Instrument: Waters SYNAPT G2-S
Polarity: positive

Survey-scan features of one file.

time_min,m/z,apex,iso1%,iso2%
13.84,811.4606,4.4e3,-,-
13.84,625.5060,4.3e3,-,-
13.84,808.0310,4.2e3,-,-
13.84,807.7746,3.9e3,-,-
13.84,806.9571,3.9e3,98,-
13.84,807.4716,3.9e3,104,-
13.84,705.5202,3.7e3,-,-
13.84,676.4544,3.6e3,-,-
13.84,807.1062,3.2e3,-,-
13.84,758.4894,2.5e3,-,-
13.84,703.5739,2.3e3,-,-
13.84,759.5072,2.2e3,-,-
13.92,830.4982,5.1e3,-,-
13.92,667.2797,4.2e3,-,-
13.92,627.2898,4.2e3,-,-
13.92,641.2664,4.1e3,-,-
13.92,797.5774,3.9e3,-,-
13.92,814.6196,3.7e3,-,-
13.92,808.4748,3.4e3,-,-
13.92,807.1269,3.4e3,113,-
13.92,808.3541,3.3e3,157,-
13.92,702.5033,3.2e3,-,-
13.92,807.4260,2.8e3,156,-
13.98,800.4552,7.6e3,40,-
13.98,651.5319,5.6e3,55,-
13.98,808.2291,3.9e3,61,-
13.98,682.2386,2.2e3,-,-
14.05,738.5028,7.8e3,-,-
14.05,520.3740,6.1e3,-,-
14.05,839.5182,5.4e3,-,-
14.05,483.3647,5.3e3,-,-
14.13,718.5347,3.5e3,-,-
14.13,335.0725,3.1e3,-,-
14.19,704.4821,9.8e3,-,-
14.19,681.2376,8.8e3,32,-
14.19,341.0165,7.6e3,31,-
14.19,594.4101,5.6e3,-,-
14.19,799.5646,5.2e3,-,-
14.19,485.2013,4.5e3,-,-
14.19,690.4652,2.9e3,-,-
14.19,848.6135,2.9e3,-,-
14.19,221.0835,2.3e3,-,-
14.28,773.5045,8.3e3,-,-
14.28,643.4662,8.0e3,-,-
14.28,728.5186,7.5e3,55,-
14.28,836.5400,6.8e3,-,-
14.28,833.5015,6.0e3,-,-
14.28,834.5162,5.9e3,40,-
14.28,749.5284,5.8e3,-,-
14.28,800.5743,5.1e3,-,-
14.28,317.0619,4.8e3,-,-
14.28,463.2199,4.8e3,-,-
14.28,510.3533,4.6e3,-,-
14.28,441.2377,4.1e3,-,-
14.28,824.5795,3.7e3,-,-
14.28,425.3225,3.7e3,-,-
14.28,763.4610,3.6e3,-,-
14.28,814.6254,3.5e3,-,-
14.28,821.5575,3.4e3,-,-
14.28,537.4849,3.1e3,-,-
14.28,701.4022,2.6e3,-,-
14.34,635.5209,9.3e3,-,-
14.34,419.2323,8.8e3,-,-
14.34,601.2492,8.3e3,-,-
14.34,783.4324,8.2e3,49,-
14.34,363.1703,8.2e3,-,-
14.34,475.2945,8.0e3,-,-
14.34,621.5416,7.6e3,38,-
14.34,836.5242,7.6e3,33,-
14.34,834.5297,6.0e3,39,-
14.34,784.4734,6.0e3,-,-
14.34,845.7174,5.8e3,54,-
14.34,826.5871,5.0e3,49,-
14.34,719.5380,4.1e3,-,-
14.34,617.5095,3.4e3,-,-
14.34,822.5951,3.2e3,-,-
14.34,155.0104,3.1e3,-,-
14.34,642.5261,2.2e3,-,-
14.34,523.4686,2.2e3,-,-
14.34,561.2796,2.1e3,-,-
14.42,355.0686,9.3e3,36,21
14.42,133.0856,7.4e3,-,-
14.42,794.6018,6.7e3,65,-
14.42,429.0867,6.6e3,42,-
14.42,177.1120,6.1e3,-,-
14.42,311.2361,6.1e3,-,-
14.42,607.4899,6.1e3,-,-
14.42,293.2255,5.5e3,-,-
14.42,589.4793,5.4e3,48,-
14.42,821.5773,5.1e3,-,-
14.42,842.5739,4.8e3,-,-
14.42,207.0319,4.7e3,-,-
14.42,684.5729,4.5e3,-,-
14.42,617.2221,4.4e3,-,-
14.42,789.6115,4.2e3,-,-
14.42,783.5085,3.8e3,-,-
14.42,266.9982,1.9e3,-,-
14.48,705.4960,4.5e3,-,-
14.48,670.5570,3.6e3,-,-
14.48,698.5885,3.5e3,-,-
14.55,775.5628,5.3e3,-,-
14.55,816.5519,5.0e3,-,-
14.55,768.5865,5.0e3,-,-
14.55,781.0892,4.7e3,-,-
14.63,259.1686,7.9e3,-,-
14.63,809.4473,6.4e3,48,-
14.63,555.2664,5.0e3,-,-
14.63,816.5672,4.8e3,-,-
14.63,808.5245,3.7e3,-,-
14.63,716.5223,2.6e3,-,-
14.63,574.5369,2.4e3,-,-
14.63,802.5881,2.0e3,-,-
14.69,456.2155,8.0e3,-,-
14.69,816.5788,6.0e3,-,-
14.69,245.2260,6.0e3,-,-
14.69,309.2201,5.3e3,-,-
14.69,387.2852,3.3e3,-,-
14.69,280.0957,3.2e3,-,-
14.69,603.5308,2.8e3,-,-
14.78,547.2409,4.0e3,-,-
14.78,842.5845,3.1e3,78,-
14.84,782.5117,8.3e3,-,-
14.84,735.5658,4.7e3,-,-
14.84,388.2494,4.2e3,-,-
14.84,534.3889,3.9e3,-,-
14.84,581.2813,3.7e3,-,-
14.84,783.9545,3.3e3,-,-
14.84,845.7267,1.9e3,-,-
14.92,251.0460,8.9e3,-,-
14.92,721.5046,6.8e3,-,-
14.92,813.5341,3.3e3,-,-
14.92,784.0208,3.1e3,-,-
14.92,541.2890,2.5e3,-,-
14.92,608.4935,2.5e3,-,-
14.92,784.1300,2.0e3,-,-
14.98,551.5003,9.0e3,37,-
14.98,723.4892,7.2e3,-,-
14.98,787.4619,5.8e3,-,-
14.98,783.8685,5.6e3,71,-
14.98,839.5558,5.2e3,-,-
14.98,789.5293,5.2e3,-,-
14.98,636.5232,4.3e3,-,-
14.98,817.5804,4.0e3,-,-
15.05,776.4561,5.3e3,59,-
15.05,810.5309,5.1e3,-,-
15.05,782.4611,5.1e3,56,-
15.05,802.4750,3.8e3,52,-
15.05,846.5981,3.6e3,63,-
15.05,689.5259,1.9e3,-,-
15.13,815.5530,7.8e3,-,-
15.13,789.5097,3.1e3,-,-
15.13,802.4648,3.0e3,66,-
15.13,696.5718,2.7e3,-,-
15.13,848.2697,2.7e3,-,-
15.19,714.5040,8.9e3,-,-
15.19,133.0860,8.6e3,-,-
15.19,841.5489,5.4e3,-,-
15.19,573.4845,5.1e3,-,-
15.19,808.4784,4.0e3,-,-
15.19,810.1117,3.3e3,-,-
15.19,828.4995,3.2e3,-,-
15.19,811.5242,2.9e3,-,-
15.28,177.1117,9.7e3,-,-
15.28,467.2024,9.5e3,-,-
15.28,815.5338,9.4e3,-,-
15.28,825.5555,9.2e3,-,-
15.28,221.1375,9.2e3,-,-
15.28,483.1761,8.6e3,-,-
15.28,601.5142,7.3e3,-,-
15.28,522.3602,7.2e3,-,-
15.28,520.3380,7.2e3,-,-
15.28,783.0406,6.6e3,64,-
15.28,754.4732,5.0e3,-,-
15.28,591.3590,4.6e3,-,-
15.28,782.4779,4.4e3,-,-
15.28,810.4901,3.4e3,-,-
15.28,699.5925,2.9e3,-,-
15.28,691.4906,2.9e3,-,-
15.28,577.5140,2.7e3,-,-
15.28,800.5641,2.4e3,-,-
15.28,774.5959,2.2e3,-,-
15.34,441.2954,5.8e3,-,-
15.34,645.4815,4.2e3,53,-
15.34,600.5003,3.0e3,-,-
15.42,741.5226,8.6e3,-,-
15.42,706.5332,6.6e3,-,-
15.42,790.5239,5.5e3,-,-
15.42,230.2473,5.1e3,-,-
15.42,783.4838,3.8e3,-,-
15.42,719.5172,3.3e3,-,-
15.42,695.4559,3.2e3,-,-
15.42,124.0870,2.8e3,-,-
15.42,834.4970,2.7e3,-,-
15.48,806.4983,9.4e3,-,-
15.48,703.5681,8.3e3,41,-
15.48,841.4965,7.6e3,-,-
15.48,701.5557,6.6e3,-,-
15.48,823.5590,6.3e3,-,-
15.48,682.2405,6.2e3,-,-
15.48,627.5306,6.2e3,-,-
15.48,612.2587,5.4e3,-,-
15.48,669.2964,4.3e3,-,-
15.48,619.4664,4.1e3,-,-
15.48,271.2403,2.7e3,-,-
15.55,449.2638,9.3e3,-,-
15.55,784.5081,9.1e3,-,-
15.55,619.2821,7.7e3,-,-
15.55,465.2338,7.5e3,-,-
15.55,725.5525,6.8e3,-,-
15.55,317.0620,6.4e3,-,-
15.55,441.2376,6.1e3,-,-
15.55,735.4318,4.9e3,-,-
15.55,587.2932,4.9e3,-,-
15.55,508.4098,2.7e3,-,-
15.55,265.2517,2.5e3,-,-
15.55,834.5188,1.9e3,-,-
15.63,520.2616,8.7e3,-,-
15.63,287.2356,8.6e3,-,-
15.63,155.0106,7.9e3,-,-
15.63,393.2382,6.9e3,-,-
15.63,562.3238,5.7e3,-,-
15.63,719.4574,5.2e3,-,-
15.63,592.2609,5.1e3,-,-
15.63,667.3139,4.9e3,-,-
15.63,335.0729,4.5e3,-,-
15.63,464.3836,4.1e3,-,-
15.63,621.3336,3.7e3,-,-
15.63,561.2804,3.2e3,-,-
15.63,433.2309,2.8e3,-,-
15.63,625.3607,2.6e3,-,-
15.63,103.9558,1.8e3,-,-
15.63,240.2321,1.5e3,-,-
15.69,572.2939,6.3e3,-,-
15.69,568.2615,4.9e3,-,-
15.69,640.2876,4.5e3,-,-
15.69,421.2695,4.4e3,-,-
15.69,840.5009,2.6e3,-,-
15.78,518.3184,3.3e3,-,-
15.78,327.2881,2.8e3,-,-
15.92,827.8273,7.6e3,-,-
15.92,839.4555,6.0e3,-,-
15.92,847.5550,3.4e3,-,-
15.98,770.3703,9.4e3,-,-
15.98,770.3267,8.9e3,-,-
15.98,827.1364,8.2e3,-,-
15.98,763.3170,7.9e3,103,-
15.98,826.7458,6.8e3,69,-
15.98,808.6540,6.8e3,223,-
15.98,718.7131,6.6e3,-,-
15.98,827.0922,5.3e3,-,-
15.98,763.1788,5.1e3,-,-
15.98,841.4209,4.7e3,-,-
15.98,827.4051,4.5e3,106,-
15.98,839.3042,3.8e3,138,-
16.04,808.6987,8.5e3,114,-
16.04,835.2063,8.1e3,-,-
16.04,808.5872,7.1e3,-,-
16.04,763.2633,6.3e3,-,-
16.04,770.2306,6.2e3,-,-
16.04,839.4996,5.5e3,-,-
16.04,839.3509,4.9e3,-,-
16.04,839.5429,4.8e3,-,-
16.04,799.5583,4.6e3,-,-
16.04,799.6158,4.2e3,-,-
16.13,246.8613,4.2e3,-,-
16.19,190.9329,4.0e3,-,-
16.27,301.0739,2.7e3,-,-
16.27,348.0690,2.2e3,-,-
16.27,258.8855,2.0e3,-,-
16.27,363.7877,1.1e3,-,-
16.33,280.0956,2.5e3,-,-
16.33,295.8363,1.7e3,-,-
16.33,218.8660,1.3e3,-,-
16.33,317.8170,1.1e3,-,-
16.33,275.8882,9.0e2,-,-
16.41,279.8630,1.6e3,-,-
16.41,347.8166,1.6e3,-,-
16.41,546.3502,1.4e3,-,-
16.41,434.7460,8.8e2,-,-
16.46,518.3191,2.3e3,-,-
16.46,262.8576,1.5e3,-,-
16.46,402.8089,1.2e3,-,-
16.46,285.8808,1.1e3,-,-
16.46,408.7864,9.8e2,-,-
16.46,402.7738,6.2e2,-,-
16.46,318.7909,4.1e2,-,-
16.46,566.3216,3.2e2,-,-
16.52,279.8651,2.1e3,-,-
16.52,396.7911,1.0e3,-,-
16.52,331.8440,7.1e2,-,-
16.52,295.8702,6.4e2,-,-
16.52,357.8095,5.4e2,-,-
16.52,367.7971,5.1e2,-,-
16.52,395.7913,4.6e2,-,-
16.52,325.8701,4.4e2,-,-
16.52,454.7850,4.4e2,-,-
16.52,325.8272,3.8e2,-,-
16.52,420.7797,3.7e2,-,-
16.52,349.8164,3.4e2,-,-
16.60,307.8598,3.5e3,-,-
16.60,392.8146,1.7e3,-,-
16.60,369.8313,1.5e3,33,-
16.60,348.8862,8.5e2,-,-
16.60,386.8013,7.1e2,-,-
16.60,297.8374,6.6e2,-,-
16.60,337.8615,6.5e2,-,-
16.60,424.7893,5.7e2,-,-
16.60,448.7727,5.6e2,-,-
16.60,353.8311,5.5e2,-,-
16.60,425.7883,5.1e2,-,-
16.60,613.1548,4.6e2,-,-
16.60,335.8240,4.2e2,-,-
16.60,480.7419,3.8e2,-,-
16.60,270.9098,3.8e2,-,-
16.60,239.8743,3.7e2,-,-
16.60,468.7524,3.3e2,-,-
16.60,404.7880,3.1e2,-,-
16.66,385.8398,1.3e3,-,-
16.66,412.7635,1.1e3,-,-
16.66,329.8449,1.1e3,-,-
16.66,357.8422,9.6e2,-,-
16.66,367.8341,9.5e2,-,-
16.66,334.8214,8.3e2,-,-
16.66,407.8197,7.9e2,-,-
16.66,411.7549,7.7e2,-,-
16.66,385.8010,6.2e2,-,-
16.66,318.8593,6.0e2,-,-
16.66,325.8389,5.4e2,-,-
16.66,400.8119,5.4e2,-,-
16.66,355.8026,4.6e2,-,-
16.66,484.7291,3.9e2,-,-
16.66,664.1700,3.9e2,-,-
16.66,417.7724,3.6e2,-,-
16.66,441.7544,2.6e2,-,-
16.66,596.6739,2.5e2,-,-
16.66,485.7862,2.4e2,-,-
16.74,308.8572,5.5e2,-,-
16.74,397.7931,5.4e2,-,-
16.74,544.3411,5.2e2,-,-
16.74,305.8658,5.2e2,-,-
16.74,453.7920,5.1e2,-,-
16.74,368.8311,5.0e2,-,-
16.74,462.7763,4.3e2,-,-
16.74,451.7855,3.7e2,-,-
16.74,399.8325,3.6e2,-,-
16.74,405.8501,3.5e2,-,-
16.74,544.7336,2.8e2,-,-
16.80,347.8507,7.7e2,-,-
16.80,267.8758,7.0e2,-,-
16.80,394.7930,5.8e2,-,-
16.80,417.7794,5.5e2,-,-
16.80,479.7420,5.3e2,-,-
16.80,434.7753,5.2e2,-,-
16.80,389.8156,5.0e2,-,-
16.80,403.8112,4.3e2,-,-
16.80,397.8337,3.4e2,-,-
16.80,504.7290,3.4e2,-,-
16.80,486.7544,3.1e2,-,-
16.80,537.7764,3.1e2,-,-
16.80,400.7976,2.8e2,-,-
16.88,418.7721,7.2e2,-,-
16.88,399.7936,5.4e2,-,-
16.88,282.9018,4.8e2,-,-
16.88,308.8723,4.6e2,-,-
16.88,408.8541,4.4e2,-,-
16.88,447.8079,4.1e2,-,-
16.88,546.7346,4.0e2,-,-
16.88,409.8152,3.1e2,-,-
16.88,564.7004,2.8e2,-,-
16.88,496.7523,2.4e2,-,-
16.93,412.7954,7.3e2,34,-
16.93,469.7910,6.2e2,-,-
16.93,437.8222,5.6e2,-,-
16.93,477.7748,4.6e2,-,-
16.93,442.7602,3.4e2,-,-
16.93,554.7477,3.2e2,-,-
16.93,519.7241,2.9e2,-,-
16.99,339.8327,1.1e3,-,-
16.99,468.7580,5.2e2,-,-
16.99,492.7742,4.7e2,-,-
16.99,412.7570,4.3e2,-,-
16.99,426.7884,4.0e2,-,-
16.99,408.7924,3.7e2,-,-
16.99,414.2609,3.5e2,-,-
16.99,353.8372,3.4e2,-,-
16.99,483.7174,3.1e2,-,-
16.99,376.8514,3.1e2,-,-
16.99,361.8242,2.6e2,-,-
16.99,329.8073,2.5e2,-,-
17.07,437.8152,7.1e2,-,-
17.07,474.7721,5.7e2,-,-
17.07,456.7634,4.0e2,-,-
17.07,469.7842,3.5e2,-,-
17.07,355.0722,2.8e2,-,-
17.07,466.7517,2.7e2,-,-
17.07,541.7167,2.3e2,-,-
17.07,302.8535,2.1e2,-,-
17.13,379.8208,8.1e2,-,-
17.13,418.7806,6.2e2,-,-
17.13,391.8113,5.9e2,-,-
